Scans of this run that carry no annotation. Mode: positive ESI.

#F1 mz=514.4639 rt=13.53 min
240.2728|24, 422.4852|100, 424.4657|6, 496.2391|7

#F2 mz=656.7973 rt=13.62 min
313.3123|6, 355.2062|5, 357.3056|7, 358.0939|5, 383.1743|4, 415.2538|14, 639.3990|100, 640.3159|27, 641.2930|7

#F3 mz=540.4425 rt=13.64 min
230.2393|7, 256.2583|81, 257.2544|18, 283.2687|25, 284.2455|30, 311.2985|100, 312.2438|24, 327.1376|17, 328.1120|5, 520.6611|4, 521.3510|11, 522.2561|29, 522.5133|9, 523.3151|31

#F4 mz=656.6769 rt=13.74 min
307.3253|11, 309.2255|9, 355.1918|46, 371.1378|10, 373.2265|7, 375.2669|8, 382.2653|11, 383.1758|36, 383.3452|9, 384.2055|10, 385.2143|6, 401.1991|7, 407.3078|9, 415.2138|21, 425.2817|6, 459.1885|29, 467.3412|62, 468.3650|21, 469.3557|12, 495.4091|15, 609.1344|10, 611.2441|8, 621.4160|8, 637.4902|8, 638.5516|19, 639.3948|100, 640.3220|66, 641.2811|15

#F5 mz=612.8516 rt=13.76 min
177.1021|14, 227.1340|6, 236.0845|6, 255.1852|29, 283.2401|40, 284.2455|15, 313.2543|10, 314.2316|7, 315.1605|7, 355.0967|14, 356.0099|29, 356.9869|21, 357.1757|5, 370.9839|8, 371.2293|8, 398.4283|5, 415.2185|37, 507.2588|6, 521.0913|12, 555.3868|6, 594.3682|5, 594.7240|10, 595.3203|100, 595.6447|7, 596.2401|15, 596.4330|11, 597.3299|11, 603.2458|4

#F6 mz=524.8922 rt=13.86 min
221.1375|5, 257.1464|4, 270.2682|9, 283.1979|7, 327.1801|36, 479.3664|6, 483.2386|6, 506.2247|4, 507.3344|100, 508.3955|28, 509.3491|42

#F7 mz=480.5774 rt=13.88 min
238.9926|5, 283.1340|34, 461.1389|5, 462.4070|5, 463.3592|100, 464.3289|35, 465.3187|44

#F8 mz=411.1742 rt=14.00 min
173.0882|8, 189.0929|9, 190.0322|9, 203.0596|8, 211.1597|7, 215.1223|7, 217.0708|7, 231.1094|10, 243.1249|11, 257.1978|8, 267.1611|10, 269.1707|17, 283.1571|35, 284.1422|11, 285.1380|70, 286.1698|22, 287.1529|23, 307.0984|10, 321.1293|7, 325.2029|9, 339.2460|26, 341.2202|6, 353.2677|100, 354.2908|27, 391.2904|31, 392.3449|23, 393.2632|58, 394.2542|11

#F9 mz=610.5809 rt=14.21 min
268.9340|16, 284.9705|11, 355.0141|100, 356.0003|31, 357.0217|11

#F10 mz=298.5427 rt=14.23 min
156.0845|47, 161.0169|8, 174.0831|23, 183.0840|31, 206.0219|47, 227.1737|6, 241.1470|25, 242.3028|28, 250.8033|50, 252.8158|9, 253.1421|13, 256.2545|87, 264.1458|12, 279.1154|100, 279.9315|22, 281.2083|14, 282.3291|6

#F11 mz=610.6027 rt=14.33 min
268.9650|11, 284.9732|12, 355.0242|100, 356.0333|28, 356.9863|11

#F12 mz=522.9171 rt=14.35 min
270.2844|100, 271.2889|21, 296.2954|4, 300.2862|4, 505.2661|5, 506.3642|6

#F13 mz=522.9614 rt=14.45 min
268.3161|6, 270.3300|76, 271.2851|13, 283.2206|6, 297.3351|6, 298.3425|100, 299.3728|18, 312.2325|5, 336.1542|4, 372.3688|4, 418.3529|4, 461.4091|4, 465.3573|4, 477.1881|6, 487.1880|4, 503.3580|10, 504.0642|7, 504.3010|14, 505.0283|18, 505.3597|28, 506.1721|8, 506.4561|5, 507.1178|10, 507.3806|12

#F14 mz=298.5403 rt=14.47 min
100.0232|6, 107.0832|7, 116.0218|15, 127.1159|16, 132.9436|7, 135.0832|8, 138.9645|5, 148.9907|20, 182.1155|13, 191.1780|32, 228.1470|23, 234.2092|7, 237.1156|28, 239.0844|34, 243.0528|10, 243.3069|19, 250.8035|20, 251.1079|22, 255.2407|9, 261.1202|8, 268.1772|6, 269.1782|25, 279.1846|100, 279.7835|11, 280.0273|41, 280.1875|5, 281.0847|35, 282.2092|15

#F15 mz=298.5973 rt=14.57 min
131.0841|25, 132.9792|100, 142.9910|13, 152.0470|7, 157.0844|11, 164.0531|13, 167.0215|18, 169.0535|9, 174.8956|6, 191.2091|32, 195.0219|20, 198.8920|4, 205.1785|19, 226.1145|8, 233.2034|5, 239.1470|26, 239.9940|66, 243.0841|11, 247.2151|19, 269.1155|31, 279.2408|18, 279.9886|16, 280.1873|8, 280.9541|5, 281.2405|16

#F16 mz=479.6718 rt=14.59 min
161.0218|6, 189.9279|8, 197.1157|91, 198.1749|7, 239.1108|15, 241.9907|7, 283.2405|11, 295.1019|7, 296.2181|9, 300.0220|7, 304.2410|8, 329.1110|8, 337.1293|15, 377.3030|11, 397.3542|8, 398.9916|8, 427.3946|7, 432.2649|9, 433.2040|20, 434.2963|10, 437.2852|7, 439.3110|8, 460.2958|37, 461.3055|82, 462.1989|35, 462.5308|23, 463.3575|100, 464.2655|19

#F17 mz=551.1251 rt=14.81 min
283.1719|10, 296.2657|5, 298.3156|78, 341.2810|5, 447.4164|4, 534.7042|7, 535.3274|100

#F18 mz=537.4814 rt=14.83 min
197.0711|10, 213.0946|8, 255.1368|100, 256.1895|12, 479.3813|4, 491.4367|4, 518.4023|5, 519.3235|10, 520.3760|9, 528.6151|7

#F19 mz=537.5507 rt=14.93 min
197.1006|12, 207.0892|4, 213.0567|13, 255.1224|100, 256.1284|16, 283.2200|4, 477.4167|6, 491.2599|4, 497.2236|18, 517.1815|7, 518.2042|6, 518.6812|4, 519.3857|14, 520.3412|4, 521.2131|5

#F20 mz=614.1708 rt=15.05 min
231.2257|10, 281.2306|8, 307.2294|20, 309.2925|30, 315.0550|12, 334.3110|14, 341.1732|9, 355.1486|17, 356.0514|21, 357.0089|63, 357.9747|37, 359.0987|12, 370.2318|75, 371.1797|31, 415.2046|100, 416.2037|22, 509.3890|20, 578.3521|10, 594.5237|9, 594.9108|9, 595.2181|21, 595.3999|13, 596.3286|48, 596.4971|12, 597.2505|79, 597.5533|22, 598.3840|15, 604.7376|12

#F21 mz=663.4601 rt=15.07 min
283.2807|30, 284.2818|6, 405.2044|8, 489.3321|21, 490.2900|6, 495.1928|28, 496.2414|18, 551.2901|100, 552.2471|24, 607.3252|100, 608.3275|28

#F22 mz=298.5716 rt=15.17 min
100.0478|8, 133.0301|18, 164.9996|23, 176.9970|37, 183.0194|5, 187.0528|63, 189.1776|15, 222.1782|39, 239.2010|100, 245.2406|44, 252.0532|19, 254.2094|26, 262.1782|25, 268.1778|19, 270.2157|36, 279.1156|37, 280.9286|26, 281.1690|14, 282.2418|16

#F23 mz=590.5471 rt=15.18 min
323.3152|100, 324.3020|32, 572.4677|7, 573.3169|91, 573.8685|6, 574.2881|21, 575.0475|9

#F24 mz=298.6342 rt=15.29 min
112.1460|7, 142.0842|40, 147.0848|15, 166.0531|44, 181.9590|17, 187.0974|22, 191.1782|18, 223.1590|9, 237.1469|13, 238.1985|9, 241.2693|10, 252.8342|16, 254.0795|7, 255.2221|45, 270.1750|83, 279.1468|21, 279.9907|25, 280.2678|100, 281.0562|73, 281.2965|44

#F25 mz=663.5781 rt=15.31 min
489.3752|4, 495.2850|35, 496.2565|20, 497.2471|4, 551.3054|90, 552.2671|35, 553.2886|4, 607.3416|100, 608.2867|32

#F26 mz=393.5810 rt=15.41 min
199.1099|6, 211.0976|6, 249.1388|5, 251.1600|6, 267.1527|20, 268.1449|100, 269.1425|48, 309.2186|8, 323.3127|4, 335.2192|16

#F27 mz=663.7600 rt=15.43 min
495.2735|27, 496.2127|19, 497.2034|5, 551.3135|81, 552.2698|36, 553.1853|4, 607.3131|100, 608.3205|31, 609.1963|5

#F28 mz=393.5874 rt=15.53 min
199.1315|10, 211.1212|8, 225.1323|4, 251.1628|7, 267.1460|19, 268.1489|100, 269.1714|42, 270.1119|5, 283.2809|4, 291.2424|4, 309.1698|8, 323.1519|4, 335.2383|14, 375.2742|9, 377.2267|6

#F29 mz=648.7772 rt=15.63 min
233.1372|6, 255.2012|7, 283.1762|5, 297.1981|5, 323.2919|100, 324.3106|25, 363.3097|6, 527.3148|6, 630.4982|10, 631.3031|79, 631.9634|4, 632.2493|11, 632.4177|6

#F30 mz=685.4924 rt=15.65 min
268.9747|16, 307.2820|28, 309.2494|11, 343.3133|13, 355.9535|15, 383.2411|13, 411.3510|30, 429.0381|100, 429.9865|65, 430.9887|32, 457.1888|11, 495.3281|13, 515.3571|15, 563.3312|29, 616.6484|11, 617.2314|15, 617.4608|40, 618.4857|32, 618.6660|14, 648.4958|13, 656.2510|20, 666.1962|11, 666.5576|23, 667.1585|21, 668.2890|21, 669.2901|13, 674.7755|16, 677.3384|14

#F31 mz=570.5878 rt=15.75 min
177.0543|7, 221.1325|6, 283.1866|7, 371.1583|100, 372.2048|11, 551.4577|4, 552.3268|7, 552.8350|6, 553.3383|79, 554.3672|23

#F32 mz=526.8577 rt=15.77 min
177.0857|7, 315.1810|5, 327.1476|95, 328.1876|15, 493.3765|6, 508.4418|7, 509.3404|100, 510.3367|27, 511.2953|6

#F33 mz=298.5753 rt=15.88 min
128.9269|8, 134.1460|9, 151.1743|35, 167.1256|47, 180.0212|9, 186.9890|7, 193.1777|13, 200.0844|13, 220.9916|13, 227.9909|22, 239.1470|18, 252.1154|19, 252.7402|14, 255.0529|17, 263.3032|13, 278.9300|28, 279.1837|39, 279.9336|100, 280.1163|28, 282.1456|8

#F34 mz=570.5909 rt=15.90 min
271.1967|6, 283.2166|15, 327.1603|6, 371.1959|100, 372.2001|18, 465.3176|5, 551.2434|5, 552.3118|10, 553.3218|92, 554.2556|19, 554.4908|6

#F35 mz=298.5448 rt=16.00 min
100.0433|30, 125.0198|100, 135.0210|23, 156.1770|11, 162.8923|5, 170.1143|11, 175.0033|17, 184.2094|74, 187.0217|35, 190.9273|10, 211.2078|11, 219.0841|22, 237.0535|19, 240.9904|93, 243.2399|8, 252.8031|16, 253.1209|12, 253.3051|34, 254.3032|54, 257.1776|22, 263.1467|26, 268.2169|33, 270.1774|40, 279.1968|25, 280.0837|24, 280.3065|53, 281.0674|73, 296.0519|9

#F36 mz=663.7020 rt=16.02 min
495.3489|19, 496.2992|14, 497.2766|4, 551.3118|85, 552.2845|35, 607.3577|100, 608.3047|31

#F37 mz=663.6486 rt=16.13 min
283.2305|6, 297.3113|8, 377.2417|5, 495.2420|24, 496.2650|18, 543.4072|6, 551.2942|81, 552.3043|32, 607.3107|100, 608.2817|21

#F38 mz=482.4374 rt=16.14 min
177.0724|4, 283.1291|58, 284.1718|7, 463.3334|5, 464.4152|8, 465.2781|100, 466.2930|24

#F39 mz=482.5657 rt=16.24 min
283.1528|56, 284.1606|8, 399.2393|4, 464.7131|8, 465.3365|100, 466.2705|22, 467.2491|4

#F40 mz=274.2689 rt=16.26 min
106.1004|17, 202.2197|5, 230.2650|6, 254.2566|52, 255.2496|8, 256.2505|100

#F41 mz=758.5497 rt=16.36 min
266.9816|39, 268.0387|7, 268.9711|22, 270.9272|7, 283.0414|10, 284.9874|6, 298.9920|37, 299.8476|6, 300.3309|8, 301.6722|10, 302.8322|12, 304.8153|6, 305.1439|10, 323.6743|9, 324.0777|11, 324.3419|8, 324.9099|8, 354.9456|22, 355.8967|6, 359.0527|7, 359.9010|10, 414.9696|44, 415.9869|12, 429.0212|100, 430.0021|29, 479.1696|10, 502.9850|79, 504.0525|15

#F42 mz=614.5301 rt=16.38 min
227.2076|5, 263.0846|5, 269.8551|5, 270.9485|5, 281.2487|18, 283.2076|5, 307.2379|6, 309.2834|100, 310.2696|24, 315.1243|7, 327.1528|4, 355.1166|4, 356.0163|13, 356.9651|13, 358.0632|16, 359.0074|7, 371.2056|6, 415.1910|87, 416.1494|13, 453.3700|5, 577.3733|10, 578.5280|5, 596.4236|11, 597.3274|75, 598.3453|24

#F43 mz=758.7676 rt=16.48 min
232.9869|6, 266.9486|29, 268.9789|11, 283.0071|16, 284.9393|7, 298.9958|39, 300.8607|6, 301.2874|7, 301.7742|7, 302.9747|8, 303.7874|5, 323.8096|9, 324.2011|16, 355.0357|31, 356.0518|12, 358.9345|7, 375.1281|5, 414.9736|36, 417.0124|5, 429.0151|100, 430.0305|27, 430.8638|6, 479.1870|20, 480.2387|5, 502.3727|6, 503.0113|71, 503.9317|27, 504.9736|11

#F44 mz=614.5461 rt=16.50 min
177.0624|7, 221.0722|5, 281.2236|13, 295.2386|6, 309.2799|82, 310.2386|12, 315.0195|7, 355.0411|9, 356.0100|12, 357.0363|18, 357.9790|14, 358.9765|7, 371.1704|5, 397.1213|8, 414.8090|5, 415.2257|100, 416.2298|6, 519.3374|12, 577.3881|48, 578.4438|27, 579.3810|9, 595.5365|4, 596.3257|11, 596.7587|8, 597.3218|90, 598.1945|11, 598.4670|10, 599.1898|5

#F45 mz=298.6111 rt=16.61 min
103.1156|35, 105.0798|9, 111.0534|16, 126.1143|17, 133.1340|25, 195.1469|24, 201.1468|62, 219.1781|55, 220.1468|51, 232.0532|33, 232.9594|21, 240.2410|88, 242.3028|21, 255.1493|100, 262.8975|42, 268.2705|23, 270.3148|25, 278.9904|52, 279.2401|21, 280.0222|31, 281.0667|52, 281.3096|45, 283.8338|26

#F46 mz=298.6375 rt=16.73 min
113.0218|6, 126.9321|18, 133.0216|34, 152.1155|32, 227.1781|23, 239.1609|16, 240.9579|13, 245.3032|71, 252.9278|62, 253.2542|41, 268.1466|26, 270.2401|21, 279.1025|100, 280.3029|63, 281.0552|75

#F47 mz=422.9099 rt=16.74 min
134.1149|24, 148.1262|10, 239.1013|12, 296.1957|5, 322.2265|8, 323.2567|5, 336.2579|100, 337.2404|31, 338.2458|5, 350.2910|9, 351.2623|8, 405.2380|21, 406.2681|5, 407.2987|29

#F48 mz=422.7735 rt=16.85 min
134.1292|12, 148.1316|9, 239.1266|10, 322.2175|8, 336.2703|100, 337.2638|27, 350.2714|11, 351.2580|10, 364.2906|5, 405.2964|26, 406.2960|8, 407.2603|21

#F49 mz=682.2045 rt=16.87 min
233.0267|74, 242.0241|43, 316.0390|38, 354.8353|69, 357.7665|48, 367.2626|58, 378.2417|41, 389.2265|37, 407.1255|100, 415.7263|43, 425.1963|54, 459.3030|38, 482.2000|60, 483.3379|46, 523.2344|66, 540.3298|40, 556.2798|54, 558.1677|70, 581.4352|39, 599.1218|46, 599.3594|38, 616.3391|49, 656.8710|61, 657.2383|44, 663.3713|55, 663.6183|39, 669.9113|50, 679.3047|38

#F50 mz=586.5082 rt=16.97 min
474.3135|82, 475.3061|37, 476.3055|6, 530.3357|100, 531.3212|30

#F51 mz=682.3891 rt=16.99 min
232.9904|47, 233.1940|27, 290.8700|42, 327.6668|25, 359.0539|47, 407.0911|32, 415.6736|89, 425.2384|75, 446.1599|39, 447.0001|28, 457.3721|29, 465.1370|27, 483.2436|39, 505.3656|44, 511.1799|35, 548.2409|39, 563.3649|25, 577.3521|28, 615.5402|25, 657.0995|30, 662.3889|45, 663.2432|64, 665.4462|34, 670.2469|100, 672.3969|36, 674.5936|35, 679.5298|27, 680.5234|56

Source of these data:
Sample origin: Fungi
Instrument: amaZon X
Preparation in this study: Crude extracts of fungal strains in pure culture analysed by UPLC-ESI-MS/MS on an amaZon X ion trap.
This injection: setting: root endosphere isolate; material: crude extract of pure fungal culture; method: UPLC-ESI-MS/MS, amaZon X
Dataset: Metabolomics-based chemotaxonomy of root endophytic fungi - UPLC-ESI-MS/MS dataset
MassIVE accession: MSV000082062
